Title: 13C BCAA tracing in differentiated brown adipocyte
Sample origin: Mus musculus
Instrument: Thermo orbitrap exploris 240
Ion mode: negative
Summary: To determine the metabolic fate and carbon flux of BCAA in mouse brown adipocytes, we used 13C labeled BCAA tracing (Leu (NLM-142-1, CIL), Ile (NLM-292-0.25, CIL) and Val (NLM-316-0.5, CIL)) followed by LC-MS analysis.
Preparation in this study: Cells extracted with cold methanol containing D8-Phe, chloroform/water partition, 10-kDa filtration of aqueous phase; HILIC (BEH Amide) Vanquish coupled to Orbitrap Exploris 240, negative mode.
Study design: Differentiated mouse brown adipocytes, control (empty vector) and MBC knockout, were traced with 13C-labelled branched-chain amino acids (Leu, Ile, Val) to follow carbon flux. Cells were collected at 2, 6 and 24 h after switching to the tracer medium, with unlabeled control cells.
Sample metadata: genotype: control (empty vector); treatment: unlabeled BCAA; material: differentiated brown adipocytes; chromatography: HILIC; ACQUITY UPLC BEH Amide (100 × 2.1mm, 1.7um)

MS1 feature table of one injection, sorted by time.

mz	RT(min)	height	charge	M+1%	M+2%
416.8661	1.65	2.5e5	1	20	-
366.0150	1.65	2.0e5	-	-	-
117.0468	1.65	1.7e5	-	-	-
336.9138	1.65	1.6e5	-	-	-
127.0037	1.65	1.5e5	-	-	-
316.9621	1.65	1.2e5	-	-	-
288.9260	1.65	1.0e5	-	-	-
379.9944	1.65	1.0e5	-	-	-
204.9243	1.65	8.8e4	-	-	-
149.9593	1.65	8.7e4	-	-	-
103.9812	1.65	8.0e4	-	-	-
382.0099	1.65	7.6e4	-	-	-
612.8332	1.65	7.6e4	-	-	-
188.9706	1.66	9.4e4	-	-	-
485.8700	1.66	8.7e4	-	-	-
184.0091	1.66	7.6e4	-	-	-
111.0201	1.68	1.1e6	1	4	-
133.0507	1.68	9.8e5	-	-	-
378.9102	1.68	9.7e5	1	19	-
87.0451	1.68	7.0e5	-	-	-
124.9801	1.68	2.5e5	-	-	-
321.9893	1.68	2.3e5	-	-	-
225.9639	1.68	2.3e5	-	-	-
384.9013	1.68	2.0e5	-	-	-
323.9865	1.68	1.9e5	-	-	-
420.8604	1.68	1.7e5	-	-	-
383.9075	1.68	1.3e5	-	-	-
223.8726	1.68	9.0e4	-	-	-
175.0181	1.69	3.0e5	-	-	-
405.8897	1.69	2.2e5	-	-	-
159.0299	1.69	1.5e5	-	-	-
286.9288	1.69	1.5e5	-	-	-
84.0091	1.69	1.4e5	-	-	-
253.1447	1.69	1.3e5	-	-	-
368.0120	1.69	1.1e5	-	-	-
319.0762	1.69	9.8e4	-	-	-
416.0219	1.69	9.0e4	-	-	-
540.9186	1.69	9.0e4	-	-	-
247.9137	1.69	8.7e4	-	-	-
202.0602	1.69	8.4e4	-	-	-
